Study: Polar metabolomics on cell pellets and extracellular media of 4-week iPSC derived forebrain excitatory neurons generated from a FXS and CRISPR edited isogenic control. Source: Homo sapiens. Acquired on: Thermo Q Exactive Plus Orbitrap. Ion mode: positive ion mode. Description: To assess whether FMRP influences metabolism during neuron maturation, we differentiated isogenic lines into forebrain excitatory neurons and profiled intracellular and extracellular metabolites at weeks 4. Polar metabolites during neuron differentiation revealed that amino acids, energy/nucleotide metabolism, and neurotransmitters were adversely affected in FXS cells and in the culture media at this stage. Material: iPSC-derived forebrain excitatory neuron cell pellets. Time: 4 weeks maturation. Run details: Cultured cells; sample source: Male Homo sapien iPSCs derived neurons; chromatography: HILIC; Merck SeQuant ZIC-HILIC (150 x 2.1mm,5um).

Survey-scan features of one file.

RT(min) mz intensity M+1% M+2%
16.07 264.889 4.7e4 - -
16.07 400.856 4.3e4 - -
16.10 202.922 1.8e5 - -
16.10 209.190 4.3e4 - -
16.10 258.243 4.0e4 - -
16.10 84.064 3.8e4 - -
16.10 398.265 3.7e4 - -
16.10 438.841 3.5e4 - -
16.12 79.042 3.9e4 - -
16.12 173.117 3.9e4 - -
16.12 197.154 2.8e4 - -
16.14 296.926 9.6e4 - -
16.14 187.945 5.2e4 - -
16.14 195.088 4.9e4 - -
16.14 209.165 3.6e4 - -
16.17 136.950 8.6e4 - -
16.17 362.898 6.1e4 - -
16.17 78.956 5.8e4 - -
16.17 242.879 4.9e4 - -
16.17 145.170 4.3e4 - -
16.17 159.076 4.1e4 - -
16.17 107.086 3.5e4 - -
16.17 157.989 3.3e4 - -
16.17 113.104 2.9e4 - -
16.19 184.920 6.9e4 - -
16.19 180.138 3.5e4 - -
16.19 103.131 3.5e4 - -
16.22 144.928 5.1e5 - -
16.22 218.949 8.0e4 - -
16.22 162.929 6.5e4 - -
16.22 146.926 5.2e4 - -
16.22 88.073 5.2e4 - -
16.22 145.934 4.9e4 - -
16.22 197.092 4.9e4 - -
16.22 241.216 3.4e4 - -
16.24 250.892 1.4e5 - -
16.24 184.889 6.9e4 - -
16.24 183.102 4.1e4 - -
16.24 322.879 3.8e4 - -
16.24 304.881 3.5e4 - -
16.24 136.112 3.2e4 - -
16.24 220.170 2.9e4 - -
16.27 143.040 2.3e5 - -
16.29 226.936 2.5e5 - -
16.29 186.912 2.4e5 - -
16.29 308.886 6.9e4 - -
16.29 332.901 6.2e4 - -
16.29 398.873 5.9e4 - -
16.29 356.856 5.6e4 - -
16.29 211.097 5.4e4 - -
16.29 182.093 5.2e4 - -
16.29 313.176 5.1e4 - -
16.29 212.128 4.4e4 - -
16.29 168.066 4.1e4 - -
16.29 170.092 4.1e4 - -
16.29 195.113 4.1e4 - -
16.29 121.101 3.2e4 - -
16.31 292.908 1.7e5 - -
16.31 266.897 1.4e5 - -
16.31 268.893 7.8e4 - -
16.31 224.881 6.5e4 - -
16.31 374.856 5.1e4 - -
16.31 188.092 4.1e4 - -
16.31 135.117 4.0e4 - -
16.31 115.070 4.0e4 - -
16.34 332.869 5.9e4 - -
16.34 209.138 4.3e4 - -
16.34 372.893 4.0e4 - -
16.34 242.914 3.9e4 - -
16.36 396.848 5.9e4 - -
16.36 163.098 4.9e4 - -
16.39 464.844 9.8e4 - -
16.39 175.098 3.2e4 - -
